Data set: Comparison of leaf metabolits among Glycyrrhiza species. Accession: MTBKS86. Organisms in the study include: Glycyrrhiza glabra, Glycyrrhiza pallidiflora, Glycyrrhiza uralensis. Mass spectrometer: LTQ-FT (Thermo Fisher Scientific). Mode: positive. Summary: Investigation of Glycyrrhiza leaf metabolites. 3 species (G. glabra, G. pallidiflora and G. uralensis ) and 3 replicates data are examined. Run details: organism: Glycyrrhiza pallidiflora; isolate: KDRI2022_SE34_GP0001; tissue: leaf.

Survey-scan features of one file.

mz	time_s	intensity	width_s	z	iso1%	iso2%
1068.046	2457	2.0e4	11	2	178	-
1117.580	2461	5.1e4	12	1	49	20
680.386	2461	2.6e4	8	-	-	-
235.178	2463	6.3e4	72	-	-	-
788.481	2463	3.2e4	14	1	59	-
793.436	2464	4.4e4	17	1	48	-
899.502	2466	4.7e4	11	1	53	-
819.407	2466	4.0e4	6	-	-	-
819.435	2466	3.4e4	9	1	36	-
398.723	2466	3.1e4	8	-	-	-
398.731	2466	2.0e4	9	-	-	-
779.458	2466	1.9e4	27	-	-	-
269.081	2469	4.7e4	9	-	-	-
1070.035	2475	7.5e4	15	1	31	-
761.448	2475	5.4e4	21	1	37	-
743.437	2475	2.9e4	15	-	-	-
1426.745	2475	2.2e4	15	-	-	-
907.506	2475	2.1e4	15	1	49	-
1069.986	2478	7.6e4	15	1	33	-
309.999	2478	5.5e4	15	-	-	-
379.038	2478	3.6e4	15	-	-	-
535.011	2478	2.2e4	12	-	-	-
1426.076	2478	1.8e4	12	-	-	-
311.995	2481	2.3e4	74	-	-	-
356.504	2481	2.0e4	18	3	52	-
1089.036	2484	3.2e4	26	1	39	-
356.511	2487	9.2e4	23	3	50	-
535.276	2487	8.7e4	23	1	5	-
380.032	2487	6.8e4	49	1	22	-
534.746	2487	6.2e4	20	2	39	-
534.790	2487	6.0e4	23	2	47	-
534.768	2487	5.4e4	15	1	38	-
356.516	2487	4.7e4	20	3	36	-
923.445	2487	4.3e4	20	1	42	-
535.248	2487	4.1e4	20	-	-	-
379.039	2487	3.2e4	57	-	-	-
356.528	2487	3.1e4	14	3	66	-
267.381	2487	2.9e4	14	-	-	-
1055.545	2487	2.7e4	20	1	57	-
593.288	2487	2.5e4	48	-	-	-
307.994	2487	2.5e4	501	-	-	-
267.382	2487	2.2e4	20	-	-	-
356.849	2487	2.2e4	17	3	46	-
356.523	2487	2.0e4	14	3	37	-
267.384	2487	1.9e4	17	-	-	-
267.388	2487	1.9e4	14	-	-	-
267.390	2487	1.8e4	14	-	-	-
574.770	2490	5.3e4	31	2	58	-
1091.516	2490	4.5e4	22	1	79	28
1091.464	2490	3.8e4	20	1	76	24
1088.534	2492	2.7e4	29	-	-	-
907.366	2495	2.8e4	10	1	67	-
1123.648	2495	2.7e4	85	-	-	-
595.283	2495	2.5e4	69	-	-	-
299.085	2498	3.6e4	13	1	27	-
299.090	2498	2.3e4	16	1	28	-
767.459	2500	4.0e4	10	1	41	-
593.252	2503	4.4e4	94	1	45	-
1036.606	2503	3.5e4	17	1	61	-
1041.562	2503	3.2e4	17	1	71	-
309.998	2505	6.4e4	95	-	-	-
810.901	2505	3.6e4	36	1	28	-
469.354	2505	2.7e4	33	1	38	-
262.217	2505	2.3e4	11	-	-	-
811.920	2505	2.1e4	39	-	-	-
380.032	2507	5.8e4	15	-	-	-
540.613	2507	2.6e4	45	-	-	-
1124.651	2507	1.8e4	30	-	-	-
779.459	2509	6.2e4	13	1	33	-
779.419	2509	2.9e4	13	1	41	-
779.444	2509	2.0e4	13	1	23	-
372.114	2516	3.7e4	14	-	-	-
297.112	2516	2.2e4	7	-	-	-
875.557	2516	2.0e4	29	-	-	-
404.207	2516	1.9e4	7	-	-	-
409.162	2517	4.8e4	11	-	-	-
1070.592	2517	4.8e4	9	1	72	-
1075.546	2517	3.4e4	9	-	-	-
790.460	2517	2.3e4	11	-	-	-
371.103	2521	9.8e4	12	1	21	-
371.109	2521	6.6e4	12	-	-	-
1061.531	2521	4.5e4	10	1	61	-
811.449	2521	3.9e4	12	1	41	-
1056.575	2521	2.7e4	18	1	71	-
519.775	2521	2.6e4	14	2	57	-
761.448	2521	2.5e4	18	-	-	-
353.094	2521	2.0e4	12	1	39	-
1040.051	2523	9.3e4	11	1	26	-
1039.478	2523	7.5e4	11	1	69	17
1046.557	2523	7.0e4	17	2	114	-
349.669	2523	3.3e4	11	-	-	-
659.353	2523	2.2e4	15	-	-	-
907.506	2523	2.0e4	18	-	-	-
235.181	2526	8.7e4	8	-	-	-
879.509	2526	6.2e4	29	1	43	19
338.688	2526	6.1e4	13	-	-	-
338.679	2526	5.7e4	13	2	32	-
380.032	2526	5.7e4	16	-	-	-
893.490	2526	3.5e4	14	1	64	-
1118.724	2526	3.3e4	107	-	-	-
